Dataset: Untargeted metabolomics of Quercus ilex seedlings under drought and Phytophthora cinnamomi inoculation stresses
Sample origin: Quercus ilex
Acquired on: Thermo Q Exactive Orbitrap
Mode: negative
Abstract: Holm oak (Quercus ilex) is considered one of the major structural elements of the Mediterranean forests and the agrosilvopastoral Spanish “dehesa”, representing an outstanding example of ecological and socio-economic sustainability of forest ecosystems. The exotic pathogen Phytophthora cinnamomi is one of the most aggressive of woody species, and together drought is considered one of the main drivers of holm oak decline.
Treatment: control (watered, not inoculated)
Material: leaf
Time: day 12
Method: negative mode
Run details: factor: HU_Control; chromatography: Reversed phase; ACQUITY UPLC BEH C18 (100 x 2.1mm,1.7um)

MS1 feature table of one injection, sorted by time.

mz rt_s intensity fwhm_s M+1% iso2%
113.5560 492 9.5e5 4 - -
719.3125 492 7.9e5 3 31 -
553.3588 492 3.4e6 5 34 6
443.2283 492 3.1e6 3 24 -
621.3463 492 1.0e6 5 - -
477.2125 492 9.3e5 3 24 -
110.9757 493 5.1e6 2 - -
112.9818 493 3.8e6 5 - -
559.2753 493 3.0e6 3 33 8
78.9589 493 2.0e6 3 - -
577.2859 494 2.0e6 8 32 -
711.3953 495 1.0e6 3 52 15
78.9589 495 2.1e6 5 - -
102.9567 495 1.3e6 7 - -
601.3222 495 1.2e6 3 29 -
114.9339 495 1.1e6 209 - -
110.9757 496 4.6e6 6 - -
115.9205 496 3.6e6 29 - -
113.5547 496 9.2e5 2 - -
331.2486 497 4.3e6 3 19 -
102.9567 497 1.4e6 3 - -
112.9818 498 3.5e6 6 - -
112.9817 498 3.2e6 7 - -
782.1801 498 2.9e6 3 - -
895.1698 498 1.6e6 3 41 12
520.9093 498 4.4e6 80 - -
89.0243 498 1.2e6 32 - -
229.1442 498 9.5e5 3 15 -
553.3590 499 3.6e6 4 34 7
551.3431 499 2.5e6 3 35 -
621.3464 499 1.0e6 3 29 -
693.3847 499 4.1e6 3 41 -
329.2329 499 3.7e6 3 19 -
761.3725 499 1.8e6 3 51 -
619.3313 499 8.0e5 3 37 -
641.2600 499 1.6e6 3 37 13
831.3758 499 1.1e6 3 38 -
747.3719 500 1.2e6 3 39 -
579.3019 500 1.1e6 13 - -
77.2695 500 7.8e5 3 - -
